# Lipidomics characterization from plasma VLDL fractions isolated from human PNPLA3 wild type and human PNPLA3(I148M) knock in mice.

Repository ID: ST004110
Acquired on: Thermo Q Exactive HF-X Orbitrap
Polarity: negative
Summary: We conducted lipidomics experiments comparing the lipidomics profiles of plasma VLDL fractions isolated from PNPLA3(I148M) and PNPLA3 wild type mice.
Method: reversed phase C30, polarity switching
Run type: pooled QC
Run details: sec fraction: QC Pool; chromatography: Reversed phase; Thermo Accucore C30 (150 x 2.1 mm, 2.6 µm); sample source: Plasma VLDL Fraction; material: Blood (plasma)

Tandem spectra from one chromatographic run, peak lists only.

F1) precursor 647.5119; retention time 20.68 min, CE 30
54.0019 -- 60
61.9873 -- 88
111.0896 -- 60
122.9824 -- 64
150.9881 -- 80
458.1017 -- 68
579.0754 -- 80
579.5722 -- 100

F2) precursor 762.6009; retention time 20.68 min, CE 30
61.9872 -- 100

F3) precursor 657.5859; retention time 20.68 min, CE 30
61.0647 -- 81
75.9105 -- 86
91.1111 -- 84
97.0448 -- 89
267.3208 -- 100
318.8546 -- 97
412.2774 -- 96

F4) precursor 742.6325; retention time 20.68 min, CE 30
61.9873 -- 100
78.9773 -- 6
86.9479 -- 5
96.1297 -- 5
112.9843 -- 5
128.0095 -- 5
130.1749 -- 4
130.8663 -- 5
175.8636 -- 5
241.0349 -- 6
264.0071 -- 5
271.3220 -- 5
301.8586 -- 6
714.0978 -- 6
716.4202 -- 6

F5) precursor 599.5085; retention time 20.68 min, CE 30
66.0716 -- 42
91.0209 -- 100
114.0661 -- 43
134.0898 -- 49
141.0441 -- 52
169.8480 -- 45
210.2645 -- 45
217.2415 -- 49

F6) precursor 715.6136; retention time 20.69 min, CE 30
100.0581 -- 76
112.9846 -- 77
115.9198 -- 100
336.4165 -- 81

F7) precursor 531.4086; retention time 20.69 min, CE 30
61.0197 -- 86
87.1083 -- 83
128.0470 -- 84
237.7639 -- 87
321.1136 -- 100
485.5854 -- 93
522.8657 -- 99

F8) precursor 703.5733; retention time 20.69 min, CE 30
116.9263 -- 80
135.8192 -- 64
150.9880 -- 100
180.8435 -- 75
206.8829 -- 84
335.4010 -- 95
441.9798 -- 79
557.6292 -- 96
635.6345 -- 93
645.2253 -- 95
667.9372 -- 98

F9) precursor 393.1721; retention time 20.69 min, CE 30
101.9901 -- 5
130.0146 -- 5
216.0229 -- 5
223.8925 -- 5
247.0179 -- 5
298.6893 -- 4
325.1841 -- 100

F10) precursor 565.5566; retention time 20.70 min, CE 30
53.0800 -- 7
59.0128 -- 85
91.0210 -- 20
92.8956 -- 8
148.9780 -- 7
188.1450 -- 7
242.2162 -- 7
254.0806 -- 7
296.9696 -- 8
391.8945 -- 8
459.7525 -- 8
535.5458 -- 31
565.5566 -- 100

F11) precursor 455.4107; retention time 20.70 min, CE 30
59.0128 -- 14
78.9928 -- 7
85.0285 -- 10
91.0212 -- 12
112.8750 -- 6
179.0627 -- 6
409.4031 -- 10
429.6830 -- 7
439.3620 -- 10
455.4104 -- 100

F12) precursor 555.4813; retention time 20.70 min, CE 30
91.0210 -- 68
93.0167 -- 100
107.1185 -- 8
172.0510 -- 8
268.9188 -- 8
297.0905 -- 9
303.1019 -- 8
394.4807 -- 9
463.4511 -- 57
535.4926 -- 24
546.4830 -- 9

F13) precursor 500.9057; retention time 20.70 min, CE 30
53.9015 -- 39
56.0134 -- 44
57.9322 -- 42
93.0165 -- 100
162.1720 -- 46
237.2703 -- 49
248.0941 -- 43
256.1073 -- 50
261.8735 -- 44
286.0791 -- 48
297.1519 -- 47
483.3860 -- 79

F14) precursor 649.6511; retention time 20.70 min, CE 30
59.0127 -- 100
59.9129 -- 6
86.9705 -- 7
91.0209 -- 13
101.0519 -- 6
143.0229 -- 7
200.1305 -- 7
232.2919 -- 7
252.9255 -- 7
565.5027 -- 11
610.8470 -- 9
619.6393 -- 24
644.8043 -- 7
649.6518 -- 48

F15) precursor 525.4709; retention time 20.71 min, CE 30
59.0128 -- 9
67.0468 -- 9
74.9900 -- 13
91.0210 -- 100
106.9718 -- 8
216.0515 -- 9
294.7956 -- 9
334.2643 -- 9
412.1638 -- 9
433.4415 -- 9
482.8339 -- 9
509.4398 -- 98
513.2724 -- 9

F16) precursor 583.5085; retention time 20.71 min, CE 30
73.9857 -- 14
91.0209 -- 65
93.0167 -- 100
106.8969 -- 11
119.1061 -- 12
213.9845 -- 44
213.9970 -- 27
311.1695 -- 13
413.4013 -- 13
491.4828 -- 50

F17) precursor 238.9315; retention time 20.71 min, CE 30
102.9558 -- 32
195.1383 -- 13
213.9708 -- 5
223.0281 -- 100

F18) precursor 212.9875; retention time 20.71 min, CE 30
128.0092 -- 100
168.9888 -- 5

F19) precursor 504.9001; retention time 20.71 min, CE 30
58.8464 -- 10
59.8241 -- 10
63.7771 -- 9
64.8513 -- 9
65.6215 -- 9
65.9095 -- 8
70.3275 -- 9
70.4648 -- 9
71.6952 -- 11
94.7514 -- 9
210.7003 -- 100
210.7131 -- 43
265.8356 -- 10
302.6084 -- 28
426.1526 -- 10

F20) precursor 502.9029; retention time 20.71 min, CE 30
51.3580 -- 9
52.5191 -- 9
62.6682 -- 8
68.9947 -- 8
83.1543 -- 10
118.8330 -- 8
153.5954 -- 8
210.4484 -- 32
210.4620 -- 100
210.4713 -- 18
302.5999 -- 35
404.4489 -- 9
486.8657 -- 11

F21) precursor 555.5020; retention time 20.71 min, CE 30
56.0579 -- 5
56.9558 -- 5
59.0593 -- 4
70.9380 -- 5
74.9898 -- 5
82.0601 -- 5
91.0210 -- 44
93.0005 -- 8
93.0167 -- 43
121.0168 -- 5
129.0136 -- 5
145.0300 -- 5
166.9013 -- 6
174.0426 -- 6
216.1542 -- 5
359.7032 -- 5
447.8841 -- 5
463.4531 -- 36
492.4300 -- 5
535.4930 -- 14
555.4970 -- 100

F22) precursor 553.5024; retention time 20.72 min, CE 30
64.9498 -- 8
72.0727 -- 8
91.0211 -- 100
93.0002 -- 16
212.8405 -- 9
226.0792 -- 11
230.9565 -- 9
252.2641 -- 9
508.2890 -- 11
537.4711 -- 75
537.8279 -- 10

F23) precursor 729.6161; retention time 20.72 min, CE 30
101.0156 -- 84
116.8736 -- 85
164.1552 -- 98
165.8074 -- 89
166.0949 -- 78
170.0169 -- 84
182.0321 -- 76
309.8162 -- 100
346.9663 -- 90
479.8754 -- 81
539.0244 -- 94
644.5137 -- 96
681.2433 -- 96

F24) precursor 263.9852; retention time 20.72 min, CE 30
61.9872 -- 5
128.0092 -- 100

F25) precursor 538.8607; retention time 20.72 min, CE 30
51.9287 -- 14
59.0127 -- 100
59.0561 -- 16
67.0240 -- 19
91.0208 -- 24
125.1516 -- 15
137.9024 -- 14
139.1526 -- 16
430.7361 -- 18
508.5163 -- 22
514.4360 -- 17
522.9136 -- 18

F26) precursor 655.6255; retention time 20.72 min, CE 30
72.9501 -- 48
75.9686 -- 55
91.0211 -- 100
170.9538 -- 51
317.1271 -- 62
326.9905 -- 53
461.2854 -- 54

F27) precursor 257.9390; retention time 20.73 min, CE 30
50.9664 -- 1
55.0808 -- 1
74.9379 -- 1
117.8478 -- 1
128.0092 -- 15
134.8830 -- 1
145.9409 -- 1
168.9560 -- 1
171.9557 -- 2
180.1916 -- 1
184.0105 -- 1
237.7405 -- 1
249.0159 -- 1
257.9390 -- 100

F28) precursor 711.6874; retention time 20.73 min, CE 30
61.9873 -- 17
85.8948 -- 15
91.0639 -- 16
172.8896 -- 21
213.0937 -- 100
273.8245 -- 17
287.1260 -- 20
343.7154 -- 18
355.0135 -- 18
374.8876 -- 22
422.7912 -- 18
475.2493 -- 20
583.0584 -- 17

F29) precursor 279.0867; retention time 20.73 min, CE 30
128.0092 -- 100
215.1145 -- 9
232.9249 -- 6
243.1102 -- 6

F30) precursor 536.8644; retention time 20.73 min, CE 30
59.0127 -- 100
91.0209 -- 18
108.8940 -- 16
123.9034 -- 15
144.0236 -- 16
149.9772 -- 18
155.0512 -- 18
209.9236 -- 15
324.7198 -- 17
397.0640 -- 15
507.5150 -- 31

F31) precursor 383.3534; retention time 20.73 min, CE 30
59.0128 -- 44
61.0220 -- 9
64.9077 -- 8
79.0388 -- 10
145.8100 -- 10
325.1847 -- 40
383.3531 -- 100

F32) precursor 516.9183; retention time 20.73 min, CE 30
87.1135 -- 88
89.1093 -- 81
106.8791 -- 89
329.1011 -- 95
374.1432 -- 81
393.0359 -- 93
402.8770 -- 100

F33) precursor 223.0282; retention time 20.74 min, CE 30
99.1138 -- 2
148.0361 -- 2
155.0008 -- 4
162.8923 -- 3
223.0280 -- 100

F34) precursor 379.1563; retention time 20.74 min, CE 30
174.9554 -- 41
311.1687 -- 100

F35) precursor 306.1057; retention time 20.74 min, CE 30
61.9873 -- 100
102.9556 -- 21
145.8259 -- 6
160.8542 -- 5
201.2020 -- 5
222.0146 -- 7
222.9466 -- 6

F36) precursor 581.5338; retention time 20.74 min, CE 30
60.9070 -- 9
91.0210 -- 100
93.0003 -- 11
129.8367 -- 10
151.9955 -- 10
176.1907 -- 10
182.2222 -- 13
259.8948 -- 10
265.9360 -- 10
271.2689 -- 10
528.7777 -- 11
565.5012 -- 54

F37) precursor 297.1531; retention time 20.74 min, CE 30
92.9270 -- 1
102.9557 -- 1
116.0793 -- 1
127.9629 -- 1
158.0573 -- 1
211.0069 -- 1
211.0176 -- 8
281.0154 -- 1
297.1529 -- 100

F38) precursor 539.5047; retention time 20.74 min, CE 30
59.0128 -- 17
65.9023 -- 12
75.0076 -- 27
91.0211 -- 67
120.0904 -- 13
128.8605 -- 11
167.8087 -- 14
180.9852 -- 13
210.7900 -- 100
210.8031 -- 47
219.2714 -- 12
278.2054 -- 13
280.8576 -- 11
379.3953 -- 13
437.7027 -- 13
523.4550 -- 37
539.5031 -- 95

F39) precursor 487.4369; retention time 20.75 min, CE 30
154.8511 -- 8
210.2310 -- 100
210.2435 -- 32
254.3137 -- 7
266.1914 -- 8
299.6890 -- 7
325.0562 -- 8
368.0796 -- 7
399.8261 -- 7

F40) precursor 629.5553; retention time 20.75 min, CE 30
120.0319 -- 19
152.0487 -- 19
210.1966 -- 31
210.2107 -- 87
210.2300 -- 100
210.2484 -- 16
221.8267 -- 17
340.9473 -- 18
346.0877 -- 19
439.8713 -- 23
510.1888 -- 23
548.8907 -- 20
599.7595 -- 26

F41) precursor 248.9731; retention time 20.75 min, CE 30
112.9846 -- 4
248.9731 -- 100

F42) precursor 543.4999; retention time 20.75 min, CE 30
109.9726 -- 11
172.1915 -- 13
211.9669 -- 100
518.1239 -- 12

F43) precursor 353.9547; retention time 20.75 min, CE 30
106.9853 -- 16
217.9791 -- 100
285.9673 -- 6

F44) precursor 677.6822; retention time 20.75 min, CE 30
59.0127 -- 100
70.8858 -- 8
85.0943 -- 8
91.0209 -- 18
110.9831 -- 8
135.9904 -- 10
137.9833 -- 9
162.1988 -- 10
270.8792 -- 9
294.8361 -- 10
409.4947 -- 9
422.3712 -- 10
647.6722 -- 20
677.6809 -- 36

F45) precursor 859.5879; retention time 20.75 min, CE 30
61.0450 -- 7
100.9325 -- 69
102.1354 -- 7
115.9197 -- 100
158.9747 -- 69
162.1977 -- 8
184.1964 -- 7
258.2560 -- 8
318.3286 -- 7
441.2438 -- 8
474.3354 -- 8
484.9644 -- 9
540.5906 -- 7
600.8887 -- 9
650.8135 -- 7

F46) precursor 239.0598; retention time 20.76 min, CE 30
91.0210 -- 8
102.9558 -- 43
195.1386 -- 13
210.8133 -- 29
223.0280 -- 100

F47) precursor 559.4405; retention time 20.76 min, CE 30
114.1113 -- 93
146.9723 -- 96
162.1956 -- 100
175.0963 -- 88
380.1509 -- 91
415.4906 -- 89
554.1326 -- 90

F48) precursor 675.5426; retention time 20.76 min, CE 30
77.0765 -- 53
150.9879 -- 100
356.6640 -- 62
525.1340 -- 69
610.4771 -- 67

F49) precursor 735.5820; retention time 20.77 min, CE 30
91.0210 -- 100
92.8663 -- 42
98.0690 -- 44
236.8967 -- 53
361.8362 -- 53
409.4098 -- 50
473.4486 -- 48
484.6571 -- 44

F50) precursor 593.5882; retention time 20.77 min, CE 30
59.0127 -- 97
61.9871 -- 10
73.8887 -- 11
88.9860 -- 9
91.0208 -- 32
91.0524 -- 9
162.1900 -- 10
188.2332 -- 11
240.8021 -- 9
260.2053 -- 9
331.0814 -- 9
337.4157 -- 9
381.3201 -- 13
388.7397 -- 11
492.5399 -- 10
509.4384 -- 14
542.8438 -- 11
546.1119 -- 10
563.5768 -- 36
585.0904 -- 9
593.5872 -- 100

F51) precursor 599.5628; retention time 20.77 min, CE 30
60.0415 -- 54
91.0211 -- 100
237.9138 -- 50
435.5055 -- 66

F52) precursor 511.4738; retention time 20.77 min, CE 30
59.0127 -- 11
72.9920 -- 10
75.0076 -- 6
91.0210 -- 22
210.2388 -- 100
212.2497 -- 6
384.2658 -- 6
495.4249 -- 26
511.4735 -- 70

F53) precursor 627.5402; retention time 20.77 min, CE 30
91.0207 -- 17
105.8594 -- 16
210.1961 -- 19
210.2128 -- 40
210.2315 -- 100
210.2513 -- 27
217.0407 -- 16

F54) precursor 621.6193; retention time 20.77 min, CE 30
59.0127 -- 100
68.0488 -- 9
74.9405 -- 9
76.0801 -- 7
91.0210 -- 22
257.8419 -- 8
281.1235 -- 8
591.6080 -- 26
603.1094 -- 9
617.5856 -- 10
621.6187 -- 63

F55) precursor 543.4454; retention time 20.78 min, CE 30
57.9557 -- 65
59.0306 -- 78
102.9027 -- 73
125.9346 -- 73
154.8952 -- 72
297.1443 -- 83
444.6921 -- 100
492.3781 -- 83
495.7667 -- 74

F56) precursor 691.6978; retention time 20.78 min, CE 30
59.0127 -- 100
220.2527 -- 20
223.9810 -- 21
416.7715 -- 20
472.2310 -- 21
511.2042 -- 20
557.7420 -- 23
610.5026 -- 20
661.6815 -- 38
691.6971 -- 63

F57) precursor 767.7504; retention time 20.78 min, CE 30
69.0034 -- 67
89.8758 -- 63
97.1290 -- 73
154.0348 -- 64
236.8366 -- 78
323.3392 -- 68
467.8607 -- 80
624.7728 -- 80
638.7184 -- 100
660.6189 -- 80

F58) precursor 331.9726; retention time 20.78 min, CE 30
112.9846 -- 11
128.0092 -- 100
195.9852 -- 7
195.9967 -- 9
217.9792 -- 34
251.2090 -- 4
312.1705 -- 5
319.6566 -- 4
323.8701 -- 4

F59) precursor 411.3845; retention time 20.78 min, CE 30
59.0128 -- 32
72.0000 -- 4
105.8653 -- 4
131.9076 -- 4
177.9135 -- 4
207.9503 -- 4
213.8551 -- 17
232.0148 -- 3
273.9730 -- 4
275.9386 -- 4
294.0253 -- 4
365.3789 -- 12
381.3756 -- 24
411.3843 -- 100

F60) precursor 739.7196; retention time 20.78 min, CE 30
51.9855 -- 64
54.9319 -- 59
76.9982 -- 63
149.8057 -- 65
318.0633 -- 69
323.1823 -- 67
375.8689 -- 73
440.8902 -- 59
489.4691 -- 84
496.4543 -- 62
699.7985 -- 100
722.7999 -- 69
731.2993 -- 82
